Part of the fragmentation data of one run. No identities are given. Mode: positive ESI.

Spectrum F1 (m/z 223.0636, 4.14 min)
mz[54.056]=55 mz[57.899]=66 mz[108.108]=57 mz[114.927]=67 mz[126.945]=60 mz[131.136]=60 mz[132.023]=61 mz[209.013]=100

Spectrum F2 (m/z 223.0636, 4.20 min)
mz[54.168]=21 mz[66.440]=19 mz[75.237]=22 mz[80.481]=26 mz[89.184]=26 mz[89.189]=18 mz[93.993]=23 mz[105.284]=19 mz[117.645]=22 mz[118.393]=22 mz[121.750]=21 mz[147.770]=20 mz[161.787]=20 mz[173.520]=100 mz[209.013]=93

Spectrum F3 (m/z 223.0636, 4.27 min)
mz[97.108]=64 mz[126.881]=69 mz[207.035]=81 mz[209.013]=100

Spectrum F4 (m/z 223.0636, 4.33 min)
mz[58.044]=43 mz[115.122]=53 mz[143.858]=49 mz[180.801]=52 mz[209.012]=100

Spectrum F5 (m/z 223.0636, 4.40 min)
mz[88.869]=64 mz[101.095]=62 mz[113.022]=73 mz[209.013]=100 mz[220.282]=80

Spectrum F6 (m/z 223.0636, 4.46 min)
mz[68.047]=32 mz[77.987]=25 mz[148.145]=27 mz[182.953]=32 mz[196.796]=30 mz[209.013]=100

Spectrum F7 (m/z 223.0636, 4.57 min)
mz[52.617]=27 mz[52.748]=30 mz[55.619]=29 mz[55.673]=32 mz[76.011]=32 mz[84.988]=29 mz[102.185]=30 mz[134.262]=29 mz[151.398]=31 mz[173.518]=67 mz[173.526]=100

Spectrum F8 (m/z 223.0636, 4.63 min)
mz[62.190]=19 mz[73.427]=15 mz[83.362]=17 mz[111.572]=17 mz[119.668]=15 mz[126.496]=17 mz[150.018]=22 mz[173.522]=100 mz[209.013]=30 mz[210.644]=18

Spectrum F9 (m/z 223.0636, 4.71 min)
mz[50.893]=17 mz[69.270]=20 mz[71.865]=22 mz[73.128]=20 mz[74.783]=20 mz[103.126]=18 mz[103.685]=20 mz[173.526]=100

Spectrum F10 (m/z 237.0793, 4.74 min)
mz[77.991]=22 mz[85.104]=18 mz[91.058]=40 mz[102.921]=25 mz[165.154]=24 mz[196.843]=21 mz[223.066]=100

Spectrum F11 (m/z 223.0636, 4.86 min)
mz[55.969]=86 mz[56.073]=97 mz[81.981]=77 mz[89.067]=90 mz[119.919]=98 mz[121.144]=83 mz[202.161]=100

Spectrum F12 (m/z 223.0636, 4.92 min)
mz[55.613]=14 mz[63.422]=16 mz[63.860]=19 mz[65.101]=16 mz[86.414]=21 mz[121.692]=17 mz[141.200]=15 mz[149.024]=16 mz[154.619]=16 mz[173.518]=81 mz[173.527]=100 mz[176.051]=20 mz[189.333]=16 mz[209.013]=18

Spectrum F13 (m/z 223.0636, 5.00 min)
mz[65.027]=83 mz[72.981]=87 mz[74.071]=95 mz[107.905]=91 mz[116.027]=98 mz[127.021]=100

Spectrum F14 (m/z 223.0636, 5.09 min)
mz[75.930]=80 mz[104.070]=90 mz[183.157]=82 mz[209.013]=100

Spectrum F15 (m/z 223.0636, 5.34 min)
mz[57.018]=88 mz[67.969]=88 mz[68.081]=100 mz[84.052]=92 mz[94.129]=84 mz[117.930]=82 mz[123.056]=86 mz[176.186]=85 mz[209.013]=97

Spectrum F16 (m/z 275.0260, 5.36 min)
mz[103.864]=4 mz[120.079]=4 mz[122.928]=4 mz[228.985]=4 mz[246.995]=89 mz[265.006]=100 mz[270.149]=4

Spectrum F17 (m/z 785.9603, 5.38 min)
mz[58.974]=3 mz[117.874]=4 mz[216.991]=100 mz[242.173]=3 mz[242.786]=4 mz[419.193]=4 mz[419.943]=5 mz[517.193]=3 mz[543.741]=4 mz[591.961]=39 mz[598.981]=7 mz[632.714]=4 mz[655.062]=3

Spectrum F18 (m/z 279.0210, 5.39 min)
mz[145.076]=6 mz[149.023]=100 mz[214.074]=4 mz[221.093]=4 mz[246.997]=21 mz[265.007]=25

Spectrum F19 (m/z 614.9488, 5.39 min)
mz[71.909]=5 mz[209.804]=5 mz[216.163]=5 mz[216.991]=100 mz[264.159]=5 mz[268.165]=5 mz[301.796]=5 mz[477.578]=5 mz[489.867]=5

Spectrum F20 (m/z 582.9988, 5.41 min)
mz[54.901]=8 mz[82.977]=9 mz[108.058]=10 mz[216.991]=100 mz[289.005]=8 mz[347.298]=8 mz[384.164]=11

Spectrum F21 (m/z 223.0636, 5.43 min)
mz[53.904]=69 mz[61.922]=70 mz[88.945]=65 mz[133.168]=64 mz[209.012]=100

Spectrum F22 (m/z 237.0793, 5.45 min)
mz[91.058]=30 mz[97.861]=20 mz[192.965]=21 mz[197.987]=22 mz[223.066]=100 mz[237.081]=40

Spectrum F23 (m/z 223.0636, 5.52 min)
mz[52.888]=16 mz[53.151]=13 mz[56.311]=14 mz[62.600]=15 mz[65.307]=13 mz[74.347]=16 mz[82.527]=14 mz[82.842]=14 mz[83.507]=13 mz[83.663]=15 mz[93.301]=13 mz[105.060]=14 mz[132.369]=13 mz[173.520]=100

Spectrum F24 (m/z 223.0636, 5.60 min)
mz[59.659]=12 mz[62.022]=12 mz[143.281]=12 mz[173.524]=100 mz[209.013]=15

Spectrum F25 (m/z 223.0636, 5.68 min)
mz[83.323]=7 mz[90.276]=6 mz[93.618]=7 mz[114.406]=7 mz[120.000]=7 mz[160.122]=6 mz[172.029]=8 mz[173.522]=100 mz[173.669]=7

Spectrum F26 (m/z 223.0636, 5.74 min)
mz[51.815]=18 mz[52.482]=19 mz[55.117]=22 mz[58.089]=20 mz[66.231]=22 mz[77.181]=21 mz[86.522]=20 mz[89.551]=23 mz[96.605]=19 mz[134.362]=23 mz[155.278]=25 mz[173.520]=100 mz[173.527]=28

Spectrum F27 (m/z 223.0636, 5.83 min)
mz[79.962]=86 mz[85.989]=91 mz[175.859]=100 mz[209.103]=83

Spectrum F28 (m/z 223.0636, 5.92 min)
mz[59.026]=86 mz[94.091]=100 mz[117.981]=96 mz[142.129]=86 mz[180.069]=84

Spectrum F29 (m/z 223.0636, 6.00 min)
mz[84.960]=100 mz[91.113]=63 mz[196.957]=58 mz[209.013]=99 mz[209.848]=76 mz[216.803]=58

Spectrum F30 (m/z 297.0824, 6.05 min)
mz[63.994]=19 mz[175.128]=16 mz[180.178]=16 mz[240.791]=17 mz[267.001]=33 mz[283.033]=100

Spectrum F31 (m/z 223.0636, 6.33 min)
mz[68.791]=42 mz[76.445]=49 mz[84.601]=48 mz[84.961]=92 mz[86.488]=41 mz[86.715]=42 mz[89.198]=40 mz[98.764]=40 mz[103.812]=40 mz[147.309]=47 mz[172.181]=51 mz[173.527]=100 mz[177.472]=44 mz[218.971]=42

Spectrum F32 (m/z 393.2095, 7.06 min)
mz[70.983]=4 mz[116.929]=5 mz[146.810]=4 mz[146.818]=5 mz[149.932]=4 mz[171.891]=5 mz[178.849]=5 mz[202.148]=4 mz[229.882]=5 mz[235.272]=5 mz[249.303]=5 mz[260.322]=5 mz[354.150]=5 mz[393.210]=100

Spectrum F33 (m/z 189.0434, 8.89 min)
mz[57.888]=5 mz[84.960]=100 mz[97.051]=6 mz[121.125]=6

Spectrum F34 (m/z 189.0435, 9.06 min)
mz[61.081]=7 mz[84.960]=100 mz[102.971]=9 mz[115.942]=6

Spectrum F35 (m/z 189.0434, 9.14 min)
mz[84.960]=100 mz[97.912]=5 mz[102.098]=6 mz[102.971]=8 mz[172.024]=7

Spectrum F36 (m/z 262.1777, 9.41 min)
mz[55.927]=8 mz[84.960]=100 mz[151.980]=7 mz[174.902]=47 mz[192.912]=46 mz[256.131]=8 mz[259.268]=8

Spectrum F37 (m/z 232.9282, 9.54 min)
mz[50.211]=6 mz[52.416]=6 mz[76.570]=6 mz[84.960]=34 mz[92.054]=7 mz[92.734]=6 mz[110.405]=6 mz[124.616]=6 mz[127.423]=7 mz[138.355]=7 mz[173.519]=100 mz[173.529]=30

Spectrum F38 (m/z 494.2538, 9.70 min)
mz[80.050]=100 mz[81.053]=2 mz[90.023]=1 mz[90.977]=5 mz[107.086]=2 mz[119.086]=48 mz[120.089]=2 mz[134.819]=1 mz[135.082]=12 mz[190.832]=2 mz[220.819]=1 mz[220.936]=2 mz[282.922]=2 mz[372.773]=1 mz[384.022]=2 mz[384.126]=2 mz[437.193]=14 mz[440.752]=2

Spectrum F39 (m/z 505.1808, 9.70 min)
mz[90.977]=2 mz[220.936]=1 mz[427.075]=1 mz[437.162]=2 mz[437.194]=100 mz[438.197]=11

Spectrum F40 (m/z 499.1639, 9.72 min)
mz[90.977]=53 mz[98.976]=57 mz[116.987]=21 mz[124.991]=42 mz[143.002]=100 mz[158.964]=48 mz[161.013]=28 mz[185.012]=84 mz[203.024]=20 mz[233.049]=31 mz[251.059]=37 mz[259.064]=46 mz[277.075]=50 mz[295.088]=28 mz[319.086]=14 mz[365.095]=18 mz[453.162]=28 mz[471.173]=23

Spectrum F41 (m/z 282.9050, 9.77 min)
mz[70.011]=13 mz[71.948]=15 mz[83.092]=13 mz[84.960]=16 mz[128.106]=14 mz[130.095]=14 mz[134.079]=14 mz[134.096]=100 mz[141.171]=13 mz[180.091]=12 mz[210.130]=15 mz[210.999]=14 mz[211.137]=17 mz[225.229]=14 mz[279.801]=15

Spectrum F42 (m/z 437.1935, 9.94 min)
mz[90.977]=3 mz[138.117]=2 mz[226.173]=2 mz[282.840]=2 mz[303.120]=12 mz[313.313]=2 mz[383.362]=2 mz[437.197]=100

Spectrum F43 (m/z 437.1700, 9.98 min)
mz[65.967]=7 mz[77.096]=5 mz[90.977]=8 mz[223.955]=5 mz[241.877]=5 mz[303.122]=10 mz[306.090]=5 mz[394.156]=5 mz[437.173]=100

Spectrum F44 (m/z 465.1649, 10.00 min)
mz[63.073]=5 mz[68.083]=6 mz[151.120]=5 mz[168.113]=6 mz[221.042]=6 mz[255.146]=5 mz[294.115]=6 mz[465.165]=100

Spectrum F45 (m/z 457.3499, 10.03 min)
mz[55.938]=3 mz[69.034]=3 mz[90.977]=3 mz[171.877]=3 mz[457.350]=100

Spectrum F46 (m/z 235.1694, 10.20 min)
mz[84.960]=100 mz[115.007]=20 mz[116.071]=12 mz[161.150]=11 mz[179.107]=91 mz[208.124]=13 mz[235.171]=57

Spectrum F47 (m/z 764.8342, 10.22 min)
mz[64.989]=3 mz[80.971]=4 mz[90.974]=5 mz[90.977]=21 mz[158.966]=6 mz[212.258]=4 mz[220.935]=45 mz[230.282]=5 mz[288.922]=100 mz[575.123]=4

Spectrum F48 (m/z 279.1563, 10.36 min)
mz[80.949]=13 mz[84.960]=20 mz[135.140]=2 mz[149.023]=100 mz[150.029]=2 mz[158.928]=18 mz[176.940]=11 mz[186.924]=11 mz[201.047]=16 mz[204.935]=11 mz[219.057]=51 mz[222.945]=3 mz[230.220]=2 mz[232.930]=12

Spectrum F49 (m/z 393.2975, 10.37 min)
mz[115.061]=54 mz[126.053]=58 mz[138.062]=50 mz[149.024]=62 mz[163.989]=46 mz[232.930]=81 mz[278.722]=47 mz[282.241]=47 mz[322.254]=84 mz[335.305]=100 mz[360.022]=48 mz[393.301]=61

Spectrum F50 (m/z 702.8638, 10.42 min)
mz[60.980]=4 mz[90.977]=32 mz[142.841]=5 mz[151.842]=5 mz[158.964]=46 mz[162.874]=5 mz[194.906]=5 mz[220.936]=5 mz[226.952]=100 mz[245.944]=4 mz[266.918]=5 mz[268.864]=5 mz[288.924]=6 mz[291.095]=4 mz[350.894]=8 mz[352.315]=4 mz[414.284]=4 mz[532.283]=5

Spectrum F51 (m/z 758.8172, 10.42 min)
mz[51.075]=7 mz[90.977]=36 mz[92.872]=9 mz[220.937]=52 mz[226.953]=10 mz[229.767]=10 mz[229.848]=8 mz[236.929]=7 mz[282.907]=14 mz[288.922]=74 mz[350.893]=100 mz[418.884]=10 mz[547.440]=8 mz[703.702]=9

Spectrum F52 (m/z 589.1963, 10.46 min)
mz[75.111]=5 mz[86.051]=5 mz[90.977]=10 mz[158.965]=6 mz[176.925]=5 mz[197.973]=5 mz[367.836]=6 mz[385.180]=5 mz[449.246]=5 mz[589.196]=100

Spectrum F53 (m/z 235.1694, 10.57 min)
mz[84.960]=100 mz[103.008]=10 mz[115.007]=16 mz[133.018]=9 mz[138.914]=8 mz[147.034]=13 mz[179.108]=42

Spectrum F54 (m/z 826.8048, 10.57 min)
mz[54.905]=18 mz[73.066]=16 mz[90.977]=39 mz[98.880]=18 mz[122.900]=18 mz[158.965]=23 mz[220.936]=78 mz[261.215]=17 mz[288.925]=83 mz[350.896]=100 mz[384.358]=17 mz[418.883]=78 mz[544.260]=18 mz[628.759]=16 mz[698.288]=17 mz[751.037]=17

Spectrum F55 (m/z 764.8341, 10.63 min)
mz[60.959]=4 mz[63.982]=4 mz[73.066]=4 mz[90.977]=23 mz[158.965]=8 mz[220.935]=47 mz[288.922]=100 mz[290.827]=4 mz[350.895]=6 mz[416.008]=4 mz[678.505]=4

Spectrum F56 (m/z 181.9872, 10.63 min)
mz[84.961]=100 mz[85.964]=2 mz[90.949]=2 mz[102.971]=10 mz[116.987]=1 mz[120.982]=1

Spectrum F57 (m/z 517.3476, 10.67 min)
mz[62.945]=5 mz[90.977]=27 mz[158.965]=7 mz[309.205]=16 mz[336.660]=5 mz[369.384]=6 mz[384.386]=5 mz[449.361]=100 mz[450.367]=8

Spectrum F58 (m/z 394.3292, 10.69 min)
mz[57.572]=4 mz[64.197]=4 mz[75.229]=4 mz[113.813]=4 mz[129.455]=4 mz[149.635]=5 mz[172.621]=5 mz[173.516]=18 mz[173.525]=100 mz[264.794]=5 mz[334.777]=4

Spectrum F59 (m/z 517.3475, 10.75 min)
mz[54.061]=3 mz[90.977]=21 mz[137.831]=4 mz[158.965]=13 mz[277.247]=5 mz[284.184]=4 mz[292.022]=4 mz[309.206]=7 mz[350.121]=4 mz[404.999]=4 mz[449.360]=100 mz[450.366]=7 mz[455.863]=4 mz[497.157]=3

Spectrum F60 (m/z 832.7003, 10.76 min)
mz[64.036]=2 mz[76.920]=2 mz[90.977]=4 mz[127.167]=2 mz[131.917]=2 mz[135.163]=2 mz[145.812]=2 mz[181.151]=2 mz[220.937]=10 mz[226.953]=2 mz[288.922]=35 mz[360.300]=3 mz[360.324]=100 mz[361.331]=11 mz[406.330]=50 mz[407.336]=3 mz[449.363]=2 mz[609.976]=2

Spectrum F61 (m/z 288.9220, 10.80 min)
mz[55.879]=2 mz[65.175]=2 mz[90.977]=100 mz[96.297]=2 mz[124.176]=2 mz[149.557]=2 mz[167.516]=2 mz[173.517]=12 mz[173.526]=28 mz[231.398]=2 mz[282.466]=2

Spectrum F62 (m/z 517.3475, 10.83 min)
mz[67.903]=4 mz[90.977]=23 mz[135.040]=5 mz[150.009]=6 mz[158.965]=6 mz[198.856]=6 mz[265.208]=6 mz[309.208]=6 mz[313.381]=5 mz[449.361]=100 mz[450.365]=5

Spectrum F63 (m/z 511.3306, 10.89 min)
mz[51.899]=2 mz[90.977]=13 mz[97.904]=2 mz[140.976]=3 mz[158.965]=3 mz[185.014]=29 mz[203.023]=100 mz[217.040]=3 mz[220.936]=4 mz[221.033]=26 mz[294.882]=3 mz[325.169]=20 mz[343.179]=76 mz[357.198]=3 mz[361.193]=5 mz[419.283]=3 mz[452.224]=3

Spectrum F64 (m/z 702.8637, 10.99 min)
mz[90.977]=45 mz[158.964]=52 mz[201.819]=4 mz[207.013]=4 mz[212.029]=4 mz[220.936]=5 mz[226.952]=100 mz[242.930]=5 mz[288.923]=8 mz[350.894]=6 mz[535.380]=4

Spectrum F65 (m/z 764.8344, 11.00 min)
mz[90.977]=15 mz[158.965]=7 mz[220.934]=30 mz[226.952]=5 mz[229.175]=4 mz[288.922]=100 mz[382.199]=3 mz[384.296]=4 mz[675.783]=3

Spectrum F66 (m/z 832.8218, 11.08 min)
mz[90.977]=10 mz[109.870]=4 mz[158.965]=5 mz[220.936]=18 mz[226.953]=7 mz[288.922]=100 mz[351.326]=5 mz[400.437]=4 mz[511.160]=5 mz[578.805]=5

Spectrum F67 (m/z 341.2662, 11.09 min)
mz[67.082]=4 mz[80.949]=7 mz[88.076]=11 mz[90.977]=31 mz[102.092]=6 mz[108.048]=5 mz[169.158]=4 mz[197.070]=5 mz[275.909]=4 mz[277.897]=5 mz[286.992]=5 mz[341.266]=100

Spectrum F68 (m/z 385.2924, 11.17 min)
mz[53.937]=2 mz[80.034]=2 mz[94.091]=2 mz[112.140]=2 mz[123.080]=2 mz[141.023]=3 mz[159.842]=2 mz[167.003]=3 mz[185.012]=15 mz[199.028]=17 mz[203.024]=12 mz[217.039]=100 mz[218.043]=3 mz[231.055]=8 mz[235.049]=27 mz[278.724]=2 mz[385.293]=95

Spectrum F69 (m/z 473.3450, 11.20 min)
mz[60.075]=2 mz[80.948]=3 mz[90.977]=3 mz[105.111]=2 mz[115.837]=2 mz[125.000]=2 mz[152.081]=2 mz[153.156]=2 mz[160.828]=2 mz[183.788]=2 mz[266.740]=2 mz[343.132]=3 mz[379.666]=2 mz[473.345]=100

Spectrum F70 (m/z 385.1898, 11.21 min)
mz[95.086]=5 mz[96.933]=4 mz[185.013]=15 mz[199.029]=18 mz[203.024]=6 mz[217.039]=100 mz[235.049]=25 mz[332.366]=4 mz[342.805]=3 mz[347.762]=4 mz[353.115]=3

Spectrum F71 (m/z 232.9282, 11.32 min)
mz[70.008]=14 mz[84.960]=100 mz[113.059]=16 mz[126.043]=16 mz[135.932]=17

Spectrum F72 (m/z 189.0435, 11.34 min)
mz[60.987]=5 mz[84.927]=4 mz[84.960]=100 mz[92.950]=7 mz[102.971]=7

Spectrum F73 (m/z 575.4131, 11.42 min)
mz[50.001]=1 mz[60.944]=1 mz[63.934]=3 mz[75.046]=1 mz[86.041]=1 mz[90.977]=1 mz[95.017]=1 mz[125.916]=1 mz[311.945]=1 mz[455.155]=1 mz[479.226]=1 mz[575.413]=100

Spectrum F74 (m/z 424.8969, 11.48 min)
mz[90.977]=100 mz[101.987]=4 mz[127.073]=4 mz[151.976]=3 mz[197.857]=4 mz[220.935]=48 mz[273.324]=3 mz[357.148]=6

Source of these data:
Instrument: Thermo Fusion
Run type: standard
Material: metabolite standards
Data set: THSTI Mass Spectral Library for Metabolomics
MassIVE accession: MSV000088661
